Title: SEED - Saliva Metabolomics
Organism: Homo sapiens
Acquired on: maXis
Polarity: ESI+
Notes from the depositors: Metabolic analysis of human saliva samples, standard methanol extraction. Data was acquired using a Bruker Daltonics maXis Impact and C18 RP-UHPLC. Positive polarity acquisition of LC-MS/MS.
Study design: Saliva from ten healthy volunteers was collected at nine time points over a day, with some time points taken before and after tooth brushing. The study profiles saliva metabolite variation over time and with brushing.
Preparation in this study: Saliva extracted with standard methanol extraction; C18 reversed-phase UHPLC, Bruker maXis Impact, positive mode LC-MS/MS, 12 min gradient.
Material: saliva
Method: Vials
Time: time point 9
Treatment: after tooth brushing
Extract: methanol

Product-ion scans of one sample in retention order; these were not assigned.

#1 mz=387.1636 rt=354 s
Large, 20-100%: 136.922, 154.932, 172.943, 341.131, 305.110, 190.954, 323.121 | Small, 0-20%: 359.142, 192.880, 261.175, 243.162, 272.840, 324.130

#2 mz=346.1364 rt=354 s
Large, 20-100%: 136.922, 154.932, 172.943 | Small, 0-20%: 190.952, 341.130, 138.920, 261.173, 225.152, 323.119, 208.967, 305.111, 156.930

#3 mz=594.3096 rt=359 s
Large, 20-100%: 311.128 | Small, 0-20%: 142.939, 312.132, 329.138, 313.126

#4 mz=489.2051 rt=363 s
Large, 20-100%: 246.980, 228.969, 397.157, 415.169, 131.001, 398.156 | Small, 0-20%: 149.013, 416.172, 311.127, 167.023, 136.923, 305.112, 248.978, 264.991

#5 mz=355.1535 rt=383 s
Large, 20-100%: 355.153, 142.939 | Small, 0-20%: 230.144, 275.197, 91.054

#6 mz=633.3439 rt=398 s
Large, 20-100%: 339.159 | Small, 0-20%: 142.939, 340.163, 341.155, 357.170

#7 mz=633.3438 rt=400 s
Large, 20-100%: 339.159, 142.939 | Small, 0-20%: 340.161, 357.170, 341.157

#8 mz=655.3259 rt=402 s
Large, 20-100%: 339.159 | Small, 0-20%: 340.162, 655.324, 142.939, 341.158

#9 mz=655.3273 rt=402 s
Large, 20-100%: 339.159, 340.162 | Small, 0-20%: 142.939, 341.159, 655.326, 357.170

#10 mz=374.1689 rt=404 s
Large, 20-100%: 136.923, 154.932, 172.944, 369.160, 190.953 | Small, 0-20%: 333.142, 351.154, 138.920, 192.878, 370.162

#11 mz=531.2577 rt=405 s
Large, 20-100%: 531.259 | Small, 0-20%: 389.305, 411.310, 390.311, 142.939, 451.307, 358.312, 339.162, 412.315, 121.103, 195.002, 198.976, 297.259, 105.073

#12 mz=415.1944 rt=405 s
Large, 20-100%: 136.922, 154.933, 172.943, 369.163, 190.954, 351.154 | Small, 0-20%: 333.142, 352.158, 387.174, 370.167, 413.346, 334.148, 413.208, 107.088

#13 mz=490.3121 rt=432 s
Large, 20-100%: 490.311 | Small, 0-20%: 487.359, 487.804, 144.077, 487.307, 177.113, 89.061, 133.085, 166.092, 333.192, 419.223, 488.380, 375.200, 289.163

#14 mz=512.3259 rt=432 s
Large, 20-100%: 512.324 | Small, 0-20%: 368.326, 133.086, 177.114, 89.061, 289.166, 144.077, 509.819, 333.186, 369.328, 509.303, 377.215, 481.261, 482.271

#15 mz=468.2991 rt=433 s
Large, 20-100%: 468.298 | Small, 0-20%: 89.060, 133.086, 177.112, 333.188, 289.164, 465.293, 465.794, 421.237, 377.214, 466.294, 166.088, 294.317, 144.077

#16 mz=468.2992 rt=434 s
Large, 20-100%: 468.298 | Small, 0-20%: 465.285, 89.060, 85.101, 437.208, 465.790, 133.087, 144.080, 333.201, 184.074, 156.963, 177.110, 334.191, 240.154

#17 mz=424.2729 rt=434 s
Large, 20-100%: 424.273 | Small, 0-20%: 421.766, 89.060, 421.264, 313.275, 169.024, 324.327, 177.113, 325.267, 133.086, 333.188, 113.000, 377.217, 144.079

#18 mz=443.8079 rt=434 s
Large, 20-100%: 89.060, 333.186, 133.087, 334.194, 377.215 | Small, 0-20%: 177.111, 289.168, 144.079, 347.146

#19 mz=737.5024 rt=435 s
Large, 20-100%: 737.502

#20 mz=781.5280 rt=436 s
Large, 20-100%: 781.528 | Small, 0-20%: 184.073, 487.276, 546.352, 104.107

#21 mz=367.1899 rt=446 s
Large, 20-100%: 142.939, 367.190, 351.282 | Small, 0-20%: 310.309

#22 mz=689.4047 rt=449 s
Large, 20-100%: 367.190 | Small, 0-20%: 368.194, 142.939, 369.191, 385.200

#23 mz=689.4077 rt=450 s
Large, 20-100%: 367.189 | Small, 0-20%: 368.194, 142.939, 283.264, 369.188

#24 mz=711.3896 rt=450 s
Large, 20-100%: 367.190, 368.193 | Small, 0-20%: 711.389, 283.265, 142.940, 369.189, 708.617, 385.197, 708.416, 133.087, 708.494

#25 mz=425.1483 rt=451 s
Large, 20-100%: 367.190, 142.939 | Small, 0-20%: 368.194, 369.196, 82.945

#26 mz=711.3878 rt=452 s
Large, 20-100%: 367.190, 368.194 | Small, 0-20%: 711.388, 142.939, 369.190, 283.265

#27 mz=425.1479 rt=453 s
Large, 20-100%: 367.189, 142.939 | Small, 0-20%: 368.190, 144.934, 80.948

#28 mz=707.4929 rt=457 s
Large, 20-100%: 707.490, 184.074 | Small, 0-20%: 283.264, 531.267, 647.341, 532.269, 185.076, 284.267, 644.014, 144.077, 124.081

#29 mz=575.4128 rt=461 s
Large, 20-100%: 575.414 | Small, 0-20%: 531.260, 532.269, 549.290

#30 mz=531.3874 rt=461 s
Large, 20-100%: 531.386 | Small, 0-20%: 375.172, 482.319, 395.345

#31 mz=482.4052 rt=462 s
Large, 20-100%: 375.170, 465.237, 319.112, 263.050, 466.238, 281.054, 223.063 | Small, 0-20%: 299.060, 226.044, 184.072, 175.111

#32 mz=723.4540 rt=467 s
Large, 20-100%: 283.264, 284.270, 133.085 | Small, 0-20%: 184.073, 188.106, 681.079, 680.740, 311.293, 177.114, 166.092, 312.301, 221.142, 485.312, 666.489

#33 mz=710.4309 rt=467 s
Large, 20-100%: 710.428, 283.264 | Small, 0-20%: 284.268, 177.112, 133.085, 144.079, 89.060, 377.216, 166.091, 695.750, 188.104, 256.824, 695.421, 421.242

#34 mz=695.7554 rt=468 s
Large, 20-100%: 695.753, 283.265 | Small, 0-20%: 284.268, 144.077, 177.112, 133.086, 89.061, 377.218, 333.189, 681.073, 693.464, 221.137, 188.104, 680.736

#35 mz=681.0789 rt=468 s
Large, 20-100%: 681.077, 283.264 | Small, 0-20%: 284.268, 133.086, 144.077, 177.113, 377.217, 89.060, 188.104, 353.264, 166.090, 221.143, 254.148, 421.239

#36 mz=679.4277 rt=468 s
Large, 20-100%: 283.264, 284.267 | Small, 0-20%: 133.086, 184.072, 89.061, 177.113, 144.078, 166.092, 421.243, 377.216, 677.476, 95.087, 500.333, 333.190

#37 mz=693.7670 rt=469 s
Large, 20-100%: 283.265, 311.297, 133.086, 177.115, 312.295, 651.403, 652.057, 651.726 | Small, 0-20%: 284.272, 89.059, 636.223, 144.077, 519.268

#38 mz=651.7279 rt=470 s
Large, 20-100%: 651.726, 283.263 | Small, 0-20%: 284.268, 177.113, 133.086, 144.077, 89.060, 221.139, 333.192, 649.444, 377.212, 637.048, 285.267, 421.238

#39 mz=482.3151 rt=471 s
Large, 20-100%: 482.312 | Small, 0-20%: 421.212, 465.232, 89.061, 133.089, 177.114, 164.932, 144.078, 422.216, 85.032

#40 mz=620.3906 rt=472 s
Large, 20-100%: 540.006, 477.990, 558.017, 393.970 | Small, 0-20%: 475.994, 455.987, 413.979, 283.264, 415.971, 541.010, 331.955, 351.964, 289.943, 290.928

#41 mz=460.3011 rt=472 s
Large, 20-100%: 460.302 | Small, 0-20%: 457.311, 367.191, 383.322, 333.197, 166.088, 457.798, 177.113, 182.954, 171.101

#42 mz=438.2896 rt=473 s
Large, 20-100%: 438.287 | Small, 0-20%: 435.782, 435.272

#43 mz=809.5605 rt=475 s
Large, 20-100%: 809.561, 184.075 | Small, 0-20%: 207.998, 283.265, 146.983, 133.086, 361.275

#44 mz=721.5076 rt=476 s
Large, 20-100%: 721.508 | Small, 0-20%: 311.298, 184.074, 133.087

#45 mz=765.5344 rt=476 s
Large, 20-100%: 765.534 | Small, 0-20%: 184.075, 283.264, 311.292, 133.088, 310.307, 749.245, 177.114, 740.433, 284.268, 339.295, 749.449, 144.078, 282.280

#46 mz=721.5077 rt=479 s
Large, 20-100%: 721.510, 184.073 | Small, 0-20%: 705.417, 283.264, 705.020, 705.819, 311.295, 133.088, 705.628, 339.292, 282.280, 696.409, 177.111, 120.968

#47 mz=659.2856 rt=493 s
Large, 20-100%: 659.286 | Small, 0-20%: 623.374, 391.160, 639.495, 146.094, 196.862

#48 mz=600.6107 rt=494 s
Large, 20-100%: 600.610, 311.296, 312.299, 133.086 | Small, 0-20%: 144.076, 166.093, 188.104, 177.112, 377.223, 196.866, 232.130, 138.909, 148.040, 469.324

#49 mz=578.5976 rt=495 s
Large, 20-100%: 578.596, 311.296, 312.296 | Small, 0-20%: 133.086, 184.075, 144.077, 166.094, 134.089, 104.109, 378.224, 188.106

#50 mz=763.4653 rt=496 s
Large, 20-100%: 763.463, 311.295, 184.075 | Small, 0-20%: 312.300, 133.086, 144.078, 177.114, 89.061, 421.241, 748.789, 188.104, 377.217, 578.518, 734.112

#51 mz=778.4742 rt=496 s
Large, 20-100%: 184.074, 778.474, 734.443 | Small, 0-20%: 734.119, 734.780, 749.125, 185.080, 311.295, 735.112, 387.291, 125.002, 86.098, 591.547, 775.647

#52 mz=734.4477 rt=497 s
Large, 20-100%: 734.447, 311.295 | Small, 0-20%: 184.074, 312.298, 133.086, 177.113, 377.216, 144.078, 89.060, 719.432, 188.102, 719.772, 720.103, 333.191

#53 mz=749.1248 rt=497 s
Large, 20-100%: 749.122, 184.075, 311.295 | Small, 0-20%: 310.312, 312.300, 133.086, 339.288, 734.452, 734.109, 704.761, 395.218, 144.079, 734.778, 340.293

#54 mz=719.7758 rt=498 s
Large, 20-100%: 719.772, 311.296 | Small, 0-20%: 312.299, 184.074, 339.292, 282.280, 133.086, 166.092, 177.113, 89.059, 188.106, 704.759, 144.077, 377.212

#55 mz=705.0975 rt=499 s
Large, 20-100%: 705.096, 311.295 | Small, 0-20%: 339.290, 312.299, 133.087, 144.078, 184.075, 177.112, 166.090, 340.297, 377.218, 421.242, 279.270, 333.189

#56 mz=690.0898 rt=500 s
Large, 20-100%: 690.088, 311.295 | Small, 0-20%: 312.300, 133.087, 89.060, 177.115, 377.216, 144.077, 395.221, 421.239, 166.090, 675.416, 465.261

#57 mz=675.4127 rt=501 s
Large, 20-100%: 675.412, 311.296 | Small, 0-20%: 312.299, 133.086, 144.079, 89.059, 177.113, 377.217, 166.090, 221.140, 188.106, 421.239, 121.103, 395.226

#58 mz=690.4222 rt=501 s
Large, 20-100%: 690.419, 311.295 | Small, 0-20%: 675.409, 312.299, 395.220, 661.407, 675.746, 166.092, 661.067, 133.087, 660.744, 333.185, 89.060, 646.732

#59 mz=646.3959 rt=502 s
Large, 20-100%: 646.395, 311.296 | Small, 0-20%: 312.298, 133.086, 89.060, 421.241, 177.116, 210.118, 632.051, 377.213, 313.306, 166.090, 631.378, 221.142

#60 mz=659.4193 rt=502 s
Large, 20-100%: 311.295 | Small, 0-20%: 312.301, 133.088, 89.060, 617.050, 631.723, 395.232, 632.054, 166.092, 631.382, 465.239, 135.117, 557.367, 177.114

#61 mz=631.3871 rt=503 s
Large, 20-100%: 631.385, 311.296 | Small, 0-20%: 312.297, 133.086, 89.061, 177.113, 144.078, 421.242, 377.219, 166.092, 333.190, 81.071, 465.236, 492.439

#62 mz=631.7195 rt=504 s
Large, 20-100%: 631.720, 311.296 | Small, 0-20%: 312.298, 89.061, 616.706, 617.038, 177.114, 377.210, 421.243, 133.087, 529.328, 221.140, 80.948, 617.378

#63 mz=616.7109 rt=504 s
Large, 20-100%: 616.710, 311.295 | Small, 0-20%: 540.007, 312.298, 477.990, 475.999, 558.018, 393.972, 144.078, 133.086, 177.113, 455.988, 415.975, 331.957

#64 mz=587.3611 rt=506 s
Large, 20-100%: 587.359, 311.294 | Small, 0-20%: 312.298, 177.113, 377.215, 333.190, 133.085, 134.093, 558.013, 144.076, 559.015, 237.111, 313.305, 525.287

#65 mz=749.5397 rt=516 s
Large, 20-100%: 184.074, 749.538 | Small, 0-20%: 310.311, 605.551, 339.290, 577.515, 311.317, 746.568, 185.079, 606.552

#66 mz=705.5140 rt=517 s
Large, 20-100%: 705.514 | Small, 0-20%: 339.291, 184.074, 340.289, 280.274, 605.554, 266.286, 216.923, 121.102, 561.523, 265.257, 279.275, 308.293, 267.289

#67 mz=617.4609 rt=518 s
Large, 20-100%: 617.460 | Small, 0-20%: 540.007, 477.990, 558.016, 475.995, 413.982, 455.987, 393.975, 415.976, 331.956, 457.983

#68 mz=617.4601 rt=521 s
Large, 20-100%: 540.006, 617.460, 477.988, 558.016, 475.996 | Small, 0-20%: 455.987, 393.974, 415.979, 331.953, 413.980, 541.007, 290.928, 351.966, 329.958

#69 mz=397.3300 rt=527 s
Large, 20-100%: 397.330 | Small, 0-20%: 184.888, 379.311, 117.958, 123.041, 86.098

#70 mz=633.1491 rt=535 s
Large, 20-100%: 633.150 | Small, 0-20%: 357.070, 355.072, 356.073, 223.065, 301.060, 285.010, 225.048, 358.070, 300.063, 299.063, 373.099, 287.009, 283.052

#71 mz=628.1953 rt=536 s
Large, 20-100%: 355.071, 299.063, 223.064, 356.071, 285.012, 225.044, 359.029, 267.001, 281.052 | Small, 0-20%: 371.099, 357.071, 286.011, 341.018, 300.061

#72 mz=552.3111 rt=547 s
Large, 20-100%: 142.939, 550.630

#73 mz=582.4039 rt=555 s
Large, 20-100%: 582.402, 164.921, 142.940 | Small, 0-20%: 579.355, 580.353, 558.024

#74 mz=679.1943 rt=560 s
Large, 20-100%: 142.939, 536.507, 538.518 | Small, 0-20%: 537.506, 539.524, 677.456, 264.846, 164.923, 262.252, 264.269, 511.283, 144.940, 540.514, 326.306

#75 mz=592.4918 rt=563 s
Large, 20-100%: 142.939, 592.491 | Small, 0-20%: 511.279, 184.887, 589.426

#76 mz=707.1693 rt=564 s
Large, 20-100%: 707.167 | Small, 0-20%: 357.068, 355.070, 184.072, 356.072, 361.026, 223.064, 358.068, 225.063, 301.062, 299.063, 431.087, 359.030, 341.019

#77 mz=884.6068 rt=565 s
Large, 20-100%: 884.605 | Small, 0-20%: 305.978

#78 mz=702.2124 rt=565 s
Large, 20-100%: 355.070, 223.064, 359.029, 299.063, 285.011, 356.072, 371.101, 429.089 | Small, 0-20%: 281.052, 341.017, 225.044, 267.001, 264.274, 357.066

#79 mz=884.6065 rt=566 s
Large, 20-100%: 884.606

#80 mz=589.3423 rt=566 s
Large, 20-100%: 323.253, 427.315, 324.256 | Small, 0-20%: 428.318, 117.071, 325.253, 429.314, 589.340

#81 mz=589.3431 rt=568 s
Large, 20-100%: 323.253, 427.315, 324.255 | Small, 0-20%: 428.318, 142.939, 587.551, 117.070, 589.341, 558.021, 429.325

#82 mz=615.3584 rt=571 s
Large, 20-100%: 349.268, 453.329, 350.271 | Small, 0-20%: 454.336, 615.361, 351.270, 455.331, 117.070, 141.048

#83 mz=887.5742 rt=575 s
Large, 20-100%: 887.572, 884.605, 885.608 | Small, 0-20%: 264.272, 546.525, 184.076, 282.277, 306.983, 262.254, 884.501, 305.980, 370.271

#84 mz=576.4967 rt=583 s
Large, 20-100%: 576.498, 573.494 | Small, 0-20%: 574.501, 573.444, 282.284, 184.890, 561.488

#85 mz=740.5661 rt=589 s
Large, 20-100%: 740.566 | Small, 0-20%: 738.546, 184.074, 299.062, 359.028, 281.051, 308.295, 149.045, 402.239, 486.340, 598.525, 337.280, 120.968, 167.060

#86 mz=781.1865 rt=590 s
Large, 20-100%: 781.186 | Small, 0-20%: 184.074, 357.070, 355.070, 356.071, 299.063, 223.066, 599.503, 301.064, 723.490, 361.025, 281.055, 359.030, 358.071

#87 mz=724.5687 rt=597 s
Large, 20-100%: 724.569 | Small, 0-20%: 722.551

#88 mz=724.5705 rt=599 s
Large, 20-100%: 724.570 | Small, 0-20%: 722.553

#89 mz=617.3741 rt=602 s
Large, 20-100%: 351.283, 540.006, 477.990, 455.348, 475.992, 558.016, 455.988, 352.284 | Small, 0-20%: 393.970, 456.349, 413.976, 415.974, 331.954, 289.942

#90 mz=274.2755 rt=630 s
Large, 20-100%: 274.275 | Small, 0-20%: 256.261, 230.140, 106.086, 80.950, 148.086, 88.079, 149.074, 257.272

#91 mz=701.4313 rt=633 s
Large, 20-100%: 645.367, 646.371 | Small, 0-20%: 647.372
